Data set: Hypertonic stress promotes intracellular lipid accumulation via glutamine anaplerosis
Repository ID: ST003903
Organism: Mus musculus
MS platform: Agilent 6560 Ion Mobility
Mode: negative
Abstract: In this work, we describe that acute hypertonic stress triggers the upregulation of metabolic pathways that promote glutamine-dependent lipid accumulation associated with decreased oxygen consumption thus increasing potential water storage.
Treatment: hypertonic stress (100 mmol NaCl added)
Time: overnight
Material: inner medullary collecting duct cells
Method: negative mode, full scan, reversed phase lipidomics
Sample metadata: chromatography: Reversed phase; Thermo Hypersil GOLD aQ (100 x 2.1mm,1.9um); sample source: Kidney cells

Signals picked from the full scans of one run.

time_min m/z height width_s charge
12.73 445.0155 7.5e3 20 -
12.73 475.0141 7.5e3 4 -
12.73 685.0405 7.5e3 15 -
12.75 758.5264 1.5e4 12 1
12.75 792.5439 1.4e4 32 -
12.75 612.5209 1.3e4 16 -
12.75 735.6500 1.0e4 54 -
12.75 647.5976 1.0e4 21 -
12.75 1493.0713 9.7e3 5 -
12.75 513.0196 9.4e3 23 -
12.75 661.0330 9.0e3 51 -
12.75 751.0425 8.9e3 17 -
12.75 665.5541 8.8e3 5 -
12.75 515.0204 8.5e3 37 -
12.75 675.0363 8.4e3 54 -
12.75 333.0069 8.2e3 15 -
12.75 687.0370 8.1e3 18 -
12.75 549.0229 7.9e3 45 -
12.75 535.0236 7.9e3 16 -
12.75 703.0401 7.8e3 50 -
12.75 667.0339 7.7e3 26 -
12.75 323.0079 7.6e3 19 -
12.75 567.0246 7.6e3 15 -
12.75 833.0503 7.6e3 15 -
12.75 485.0190 7.5e3 12 -
12.75 839.0541 7.5e3 18 -
12.77 1544.1030 1.4e4 9 1
12.77 770.5365 1.4e4 11 -
12.77 589.5558 9.3e3 16 -
12.77 363.0078 8.5e3 41 -
12.77 1613.1332 8.2e3 12 -
12.77 1552.1005 7.9e3 5 1
12.77 1578.1139 7.4e3 7 -
12.78 367.3579 1.8e4 5 -
12.78 1570.1243 1.2e4 19 -
12.78 662.5606 9.2e3 5 -
12.80 1526.0985 1.1e4 16 -
12.82 1540.1266 2.0e4 13 1
12.82 1454.0652 1.8e4 9 1
12.82 1464.0688 1.1e4 17 1
12.83 1589.1788 1.8e4 9 1
12.83 1484.0371 1.5e4 11 1
12.83 746.5722 8.7e3 5 -
12.85 1511.0557 1.5e4 11 -
12.85 1427.0974 1.3e4 14 1
12.87 1527.1411 1.9e4 8 1
12.87 833.5765 1.1e4 9 1
12.87 1554.1849 1.0e4 5 -
12.88 1462.1527 2.0e4 7 1
12.88 795.5887 1.6e4 11 -
12.88 1539.1350 1.4e4 15 -
12.88 1433.0713 1.3e4 6 1
12.88 1525.0888 1.0e4 26 -
12.88 1487.1277 1.0e4 6 -
12.88 1618.1934 9.3e3 11 1
12.90 1611.0852 2.1e4 13 1
12.90 708.5451 1.9e4 8 -
12.90 1438.0586 1.2e4 9 1
12.90 1459.0859 7.5e3 5 1
12.92 1585.0735 1.4e4 10 -
12.92 1495.1092 1.4e4 30 -
12.92 1637.1038 1.0e4 26 1
12.93 1631.1838 1.1e4 4 -
12.93 859.5527 9.2e3 10 -
12.93 1396.0159 8.7e3 4 1
12.95 1422.0325 1.0e4 5 1
12.95 858.5428 8.9e3 9 -
12.95 664.6286 7.7e3 9 -
12.97 661.6126 2.2e4 22 -
12.97 1542.1243 2.0e4 11 -
12.97 929.5371 1.7e4 9 1
12.97 1491.0940 1.5e4 18 -
12.97 1587.1063 1.1e4 17 -
12.97 1496.1034 1.1e4 16 1
12.97 1512.0729 8.4e3 16 -
12.98 1558.1417 1.5e4 23 -
12.98 1629.1198 1.5e4 16 1
12.98 1584.1525 1.4e4 11 1
12.98 1522.1182 9.5e3 16 1
12.98 1624.1635 9.4e3 14 1
12.98 1568.1636 8.9e3 6 1
13.00 1570.1496 1.8e4 13 1
13.00 1440.0759 1.7e4 13 1
13.00 1596.1529 1.5e4 13 1
13.00 1450.0618 1.1e4 9 -
13.00 1483.1000 1.1e4 33 -
13.00 819.5369 1.0e4 7 -
13.00 1451.0882 9.7e3 11 -
13.02 1580.1484 2.2e4 7 -
13.02 1632.1872 2.0e4 11 1
13.02 1554.1266 1.6e4 9 -
13.02 662.6165 1.1e4 19 -
13.02 226.9968 7.8e3 6 -
13.03 1466.0906 2.2e4 20 1
13.03 1528.1145 1.4e4 9 -
13.03 877.5717 7.5e3 6 -
13.05 824.5537 1.3e4 17 -
13.05 1452.0943 1.1e4 15 1
13.05 612.5215 9.6e3 5 -
13.05 1288.0546 9.4e3 4 1
